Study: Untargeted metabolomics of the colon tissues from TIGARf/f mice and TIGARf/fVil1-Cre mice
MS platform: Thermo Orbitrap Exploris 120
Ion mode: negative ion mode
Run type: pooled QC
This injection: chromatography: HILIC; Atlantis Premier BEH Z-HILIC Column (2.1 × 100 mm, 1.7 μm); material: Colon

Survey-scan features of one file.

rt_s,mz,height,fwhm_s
488,128.035,3.3e5,4
488,120.032,1.5e5,2
488,134.047,4.1e5,5
488,702.937,2.2e4,19
489,74.025,2.3e5,17
489,119.947,1.6e5,2
489,320.971,3.1e4,28
489,128.035,3.2e5,4
489,160.038,3.8e4,9
490,161.914,2.3e4,12
490,116.929,3.8e5,3
490,130.087,1.4e5,8
490,114.056,1.3e5,2
490,144.995,2.7e4,8
491,125.900,4.3e4,23
491,635.926,2.6e4,44
491,120.032,1.6e5,2
491,116.972,1.2e5,40
491,556.981,3.1e4,5
492,204.971,8.3e4,15
492,121.944,6.9e4,47
492,146.962,3.3e4,7
492,402.974,2.8e4,7
492,120.032,1.7e5,4
492,413.961,1.4e5,93
492,219.978,3.7e4,25
492,241.145,2.6e4,16
492,194.906,2.7e5,5
492,126.905,2.4e5,13
493,179.056,2.9e5,10
493,114.056,1.3e5,2
493,116.035,2.3e4,11
493,265.987,3.9e4,29
493,593.916,2.4e4,6
493,134.047,3.8e5,4
493,119.947,1.7e5,7
493,617.960,5.3e4,57
493,699.963,2.7e4,12
493,556.944,2.3e4,21
493,146.963,2.8e4,4
493,715.937,2.3e4,6
495,344.958,5.0e4,57
495,678.920,3.2e4,6
495,368.006,2.3e4,45
495,347.990,6.4e4,78
495,551.931,3.6e4,15
496,126.905,2.3e5,2
496,101.061,1.8e5,29
496,368.976,1.1e5,79
496,162.940,9.0e4,49
496,514.971,3.3e4,34
497,130.087,1.2e5,1
497,116.929,4.0e5,7
498,134.047,4.0e5,4
498,126.905,2.2e5,1
498,120.032,1.6e5,5
498,83.025,5.0e5,3
498,194.906,2.2e5,2
498,116.072,1.2e5,5
499,130.087,1.2e5,2
499,101.061,1.9e5,4
500,134.047,3.7e5,2
500,126.905,2.1e5,2
500,74.025,2.0e5,3
500,130.087,1.4e5,5
500,116.929,3.9e5,4
500,119.947,1.8e5,6
501,194.906,2.4e5,3
501,154.947,1.7e5,6
501,310.972,4.3e4,38
501,116.035,2.7e4,7
502,126.905,2.2e5,1
502,329.988,2.4e4,10
502,98.949,1.4e5,34
503,116.929,3.7e5,2
503,662.945,4.4e4,8
503,665.920,2.7e4,25
503,134.047,3.7e5,7
503,120.032,1.8e5,5
503,116.072,1.1e5,4
503,580.943,6.2e4,57
503,119.947,1.8e5,2
503,392.975,7.7e4,136
503,434.948,6.0e4,56
503,174.992,2.4e4,9
503,121.016,2.6e4,21
503,332.962,2.5e4,8
503,182.989,2.3e4,2
504,134.895,9.6e4,2
504,93.009,3.5e4,5
504,116.929,3.6e5,2
504,194.906,2.2e5,4
504,429.935,3.5e4,41
505,511.939,5.3e4,58
506,73.030,1.6e5,14
506,154.947,1.5e5,2
506,116.072,1.1e5,7
506,617.903,2.5e4,24
506,220.945,2.4e4,9
506,116.929,3.8e5,2
506,119.947,2.1e5,4
506,130.087,1.3e5,32
506,516.952,3.7e4,51
507,126.905,2.2e5,6
507,120.032,1.9e5,6
507,146.962,3.1e4,3
508,222.952,2.4e4,25
508,83.025,5.1e5,6
509,304.940,4.1e4,34
509,134.895,9.9e4,7
509,469.928,3.0e4,3
509,83.025,4.4e5,1
509,126.905,2.3e5,2
509,119.947,1.8e5,2
509,201.950,3.0e4,11
509,114.056,1.4e5,28
510,134.047,3.6e5,3
510,162.940,9.0e4,11
510,116.929,3.9e5,7
510,74.025,2.1e5,21
510,194.906,2.0e5,3
510,535.957,5.8e4,51
510,601.929,3.7e4,12
511,146.962,3.4e4,6
511,572.872,2.3e4,14
511,126.905,2.4e5,3
512,134.047,3.7e5,2
512,154.947,1.7e5,9
512,179.056,2.4e5,6
513,194.906,2.0e5,3
513,172.958,1.4e5,37
513,347.932,5.5e4,71
513,596.917,4.3e4,38
513,514.913,4.1e4,34
514,204.971,1.0e5,22
514,173.118,2.3e4,8
514,98.949,1.4e5,8
514,395.949,3.3e4,39
515,83.025,4.8e5,5
515,134.047,3.6e5,2
515,126.905,2.5e5,4
515,228.969,5.4e4,67
515,116.929,3.6e5,2
515,636.909,2.7e4,11
515,179.056,2.1e5,2
515,162.077,2.2e4,22
515,553.923,3.2e4,39
516,119.947,1.9e5,5
516,683.101,2.3e4,17
516,128.035,2.9e5,6
516,471.920,3.3e4,30
517,498.939,6.8e4,58
517,134.047,3.5e5,3
517,435.942,2.5e4,5
517,135.031,5.6e4,60
518,179.056,2.2e5,2
518,120.032,1.8e5,5
518,620.877,2.3e4,33
519,556.898,3.1e4,14
519,179.056,1.9e5,1
519,154.947,1.7e5,5
519,302.948,2.7e4,22
519,143.991,4.1e5,3
519,117.021,2.3e4,2
519,92.928,2.3e4,28
520,73.030,1.7e5,17
520,83.025,4.7e5,9
520,201.025,2.1e5,14
520,323.946,2.6e4,32
520,119.947,2.0e5,5
521,450.922,2.8e4,21
521,143.991,4.0e5,2
521,101.061,2.0e5,16
521,286.974,1.0e5,67
521,477.952,2.6e4,9
521,222.937,4.1e4,58
521,511.913,2.3e4,18
522,179.056,2.0e5,3
522,113.049,3.0e4,4
522,134.047,3.1e5,4
522,126.905,2.6e5,5
522,623.909,2.8e4,4
522,98.949,1.3e5,3
522,599.891,3.0e4,19
522,182.989,2.3e4,47
522,474.941,2.3e4,35
523,116.929,3.7e5,8
523,331.959,2.3e5,108
523,111.020,1.0e5,21
523,246.981,2.8e5,112
523,212.075,1.3e5,48
523,416.936,7.7e4,58
523,121.944,7.9e4,33
523,162.958,2.4e4,18
524,134.047,3.1e5,1
524,179.056,2.1e5,2
524,204.971,1.3e5,45
524,128.035,2.9e5,3
524,74.025,2.0e5,4
524,583.917,4.2e4,27
